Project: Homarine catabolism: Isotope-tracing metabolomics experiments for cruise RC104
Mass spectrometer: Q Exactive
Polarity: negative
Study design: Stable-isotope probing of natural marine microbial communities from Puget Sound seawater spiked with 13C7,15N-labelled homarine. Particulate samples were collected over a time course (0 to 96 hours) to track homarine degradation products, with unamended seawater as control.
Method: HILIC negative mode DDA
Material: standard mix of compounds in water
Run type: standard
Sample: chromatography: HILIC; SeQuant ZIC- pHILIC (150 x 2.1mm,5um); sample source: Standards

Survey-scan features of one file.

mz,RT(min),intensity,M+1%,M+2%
157.9969,18.39,1.2e4,-,-
141.0660,18.39,1.1e4,-,-
142.0400,18.39,1.0e4,-,-
211.2795,18.42,3.9e4,-,-
262.4136,18.42,1.6e4,-,-
63.9913,18.42,1.2e4,-,-
121.0283,18.43,3.3e4,-,-
158.0158,18.43,1.1e4,-,-
149.0347,18.43,9.8e3,-,-
94.0367,18.46,1.4e4,-,-
205.0728,18.46,1.4e4,-,-
179.9413,18.46,1.3e4,-,-
157.0098,18.46,1.2e4,-,-
79.0289,18.48,1.3e4,-,-
85.0395,18.48,1.3e4,-,-
141.0295,18.48,1.2e4,-,-
319.8859,18.48,1.2e4,-,-
165.0408,18.48,1.2e4,-,-
212.1316,18.50,3.0e4,-,-
250.9220,18.50,2.8e4,-,-
94.9125,18.50,1.8e4,-,-
143.9146,18.50,1.3e4,-,-
195.9470,18.52,1.5e4,-,-
261.9131,18.54,2.1e4,-,-
251.9208,18.54,1.7e4,-,-
185.0826,18.54,1.6e4,-,-
90.9323,18.54,1.4e4,-,-
254.9129,18.57,1.5e4,-,-
128.0342,18.57,1.3e4,-,-
284.2675,18.57,1.0e4,-,-
84.0442,18.59,1.2e4,-,-
149.0540,18.59,1.1e4,-,-
225.0889,18.59,1.1e4,-,-
200.0935,18.61,1.8e4,-,-
146.0543,18.61,1.8e4,-,-
340.9164,18.61,1.5e4,-,-
126.0298,18.61,1.3e4,-,-
176.0570,18.61,1.2e4,-,-
263.9117,18.63,3.6e4,-,-
67.0289,18.63,2.0e4,-,-
94.0398,18.63,1.6e4,-,-
109.0759,18.63,1.5e4,-,-
347.8814,18.63,1.4e4,-,-
311.8965,18.63,1.3e4,-,-
273.9250,18.63,1.2e4,-,-
75.0074,18.65,5.8e4,-,-
211.2802,18.65,5.1e4,-,-
215.0822,18.65,1.8e4,-,-
199.0622,18.65,1.0e4,-,-
121.0283,18.67,4.2e4,-,-
242.4235,18.67,2.3e4,-,-
227.0574,18.67,1.5e4,-,-
305.8968,18.67,1.2e4,-,-
251.4227,18.67,1.1e4,-,-
179.0567,18.69,1.9e4,-,-
174.0777,18.69,1.8e4,-,-
149.0346,18.69,1.7e4,-,-
300.9238,18.69,1.6e4,-,-
158.0715,18.69,1.5e4,-,-
115.0290,18.69,1.3e4,-,-
196.0622,18.69,1.1e4,-,-
169.0511,18.69,1.1e4,-,-
119.0352,18.69,1.0e4,-,-
162.0300,18.69,9.8e3,-,-
66.0085,18.71,5.9e4,-,-
84.0190,18.71,2.9e4,-,-
245.9133,18.71,1.3e4,-,-
107.0368,18.74,2.3e4,-,-
88.0027,18.74,2.0e4,-,-
122.0236,18.74,1.9e4,-,-
187.9300,18.74,1.7e4,-,-
180.0770,18.74,1.6e4,-,-
311.3981,18.74,1.1e4,-,-
71.0126,18.76,1.4e4,-,-
162.0776,18.76,1.2e4,-,-
61.0101,18.76,1.1e4,-,-
92.9743,18.78,2.3e4,-,-
310.8976,18.78,1.0e4,-,-
131.9968,18.78,9.9e3,-,-
206.1624,18.80,1.6e4,-,-
85.0394,18.80,1.3e4,-,-
255.9229,18.82,1.9e4,-,-
250.9628,18.82,1.5e4,-,-
103.0388,18.82,1.2e4,-,-
160.0507,18.84,4.0e4,-,-
238.9483,18.84,2.4e4,-,-
191.0932,18.84,1.8e4,-,-
183.0669,18.84,1.7e4,-,-
235.1211,18.84,1.7e4,-,-
125.0709,18.84,1.2e4,-,-
148.0619,18.84,1.2e4,-,-
262.4134,18.84,1.2e4,-,-
125.0345,18.86,5.9e4,-,-
212.8734,18.86,4.2e4,-,-
104.0242,18.86,2.9e4,-,-
271.9006,18.86,2.2e4,-,-
220.9442,18.86,1.7e4,-,-
154.0612,18.86,1.6e4,-,-
158.0715,18.86,1.6e4,-,-
185.0827,18.86,1.3e4,-,-
79.0289,18.86,1.3e4,-,-
76.9868,18.89,3.1e4,-,-
228.0886,18.89,1.8e4,-,-
122.0712,18.89,1.3e4,-,-
154.0863,18.89,1.2e4,-,-
130.0499,18.89,1.2e4,-,-
355.8705,18.89,1.0e4,-,-
61.0361,18.90,3.6e4,-,-
192.9756,18.90,1.5e4,-,-
61.0430,18.90,1.5e4,-,-
211.0732,18.90,1.3e4,-,-
208.9493,18.93,3.9e4,-,-
230.9544,18.93,1.6e4,-,-
99.0551,18.93,1.1e4,-,-
318.8863,18.93,1.1e4,-,-
74.9884,18.93,1.1e4,-,-
180.0771,18.93,9.9e3,-,-
61.0255,18.95,1.9e4,-,-
123.9009,18.95,1.7e4,-,-
212.1224,18.95,1.7e4,-,-
258.9108,18.95,1.3e4,-,-
157.0100,18.95,1.2e4,-,-
61.0167,18.97,6.5e4,-,-
61.0041,18.97,1.7e4,-,-
99.9245,18.97,1.4e4,-,-
296.8976,18.97,1.3e4,-,-
254.9127,18.99,1.8e4,-,-
135.0348,18.99,1.2e4,-,-
121.0283,19.01,4.1e4,-,-
123.0301,19.01,1.1e4,-,-
248.9731,19.04,1.5e4,-,-
90.0085,19.06,6.4e4,-,-
172.0621,19.06,4.7e4,-,-
184.0622,19.06,2.8e4,-,-
126.0298,19.06,2.4e4,-,-
172.0507,19.06,1.8e4,-,-
188.0570,19.06,1.7e4,-,-
176.0458,19.06,1.7e4,-,-
205.0727,19.06,1.7e4,-,-
200.0571,19.06,1.6e4,-,-
71.0126,19.06,1.4e4,-,-
204.0884,19.06,1.3e4,-,-
119.0352,19.06,1.3e4,-,-
143.0353,19.06,1.3e4,-,-
106.0479,19.06,1.3e4,-,-
134.9875,19.06,1.2e4,-,-
164.0650,19.06,1.1e4,-,-
124.0392,19.06,1.0e4,-,-
356.8942,19.08,1.4e4,-,-
168.9602,19.08,1.4e4,-,-
199.9377,19.08,1.2e4,-,-
157.9969,19.08,1.1e4,-,-
326.8750,19.08,1.0e4,-,-
61.0139,19.11,2.4e4,-,-
212.0253,19.11,1.6e4,-,-
301.9246,19.11,1.3e4,-,-
83.9929,19.11,1.1e4,-,-
118.0078,19.13,2.9e4,-,-
129.0294,19.13,1.4e4,-,-
257.9474,19.16,1.5e4,-,-
166.9515,19.16,1.4e4,-,-
96.9836,19.16,1.3e4,-,-
262.4133,19.16,1.1e4,-,-
235.1211,19.19,2.0e4,-,-
253.9242,19.19,1.3e4,-,-
192.9757,19.19,1.2e4,-,-
152.9538,19.19,1.0e4,-,-
150.9585,19.21,6.3e4,-,-
103.0388,19.21,1.4e4,-,-
89.0132,19.23,3.2e4,-,-
117.0194,19.23,2.9e4,-,-
156.0557,19.23,2.3e4,-,-
132.0192,19.23,1.5e4,-,-
284.2676,19.23,1.1e4,-,-
169.0511,19.23,1.0e4,-,-
137.0539,19.23,1.0e4,-,-
84.0442,19.23,9.8e3,-,-
157.0107,19.25,1.7e4,-,-
73.0156,19.25,1.7e4,-,-
290.9223,19.25,1.7e4,-,-
348.8812,19.25,1.3e4,-,-
200.9532,19.25,1.1e4,-,-
141.0003,19.27,5.4e4,-,-
159.0303,19.27,1.3e4,-,-
172.9695,19.27,1.2e4,-,-
211.0666,19.27,1.1e4,-,-
316.9011,19.30,1.9e4,-,-
143.0702,19.30,1.2e4,-,-
76.9868,19.32,3.5e4,-,-
61.0190,19.32,3.0e4,-,-
141.0659,19.32,1.4e4,-,-
158.9626,19.32,1.2e4,-,-
212.0175,19.34,2.9e4,-,-
146.0965,19.34,1.9e4,-,-
255.9230,19.34,1.7e4,-,-
61.0361,19.36,4.0e4,-,-
121.0283,19.36,3.8e4,-,-
251.9207,19.36,1.1e4,-,-
203.9284,19.36,1.1e4,-,-
164.0820,19.38,2.2e4,-,-
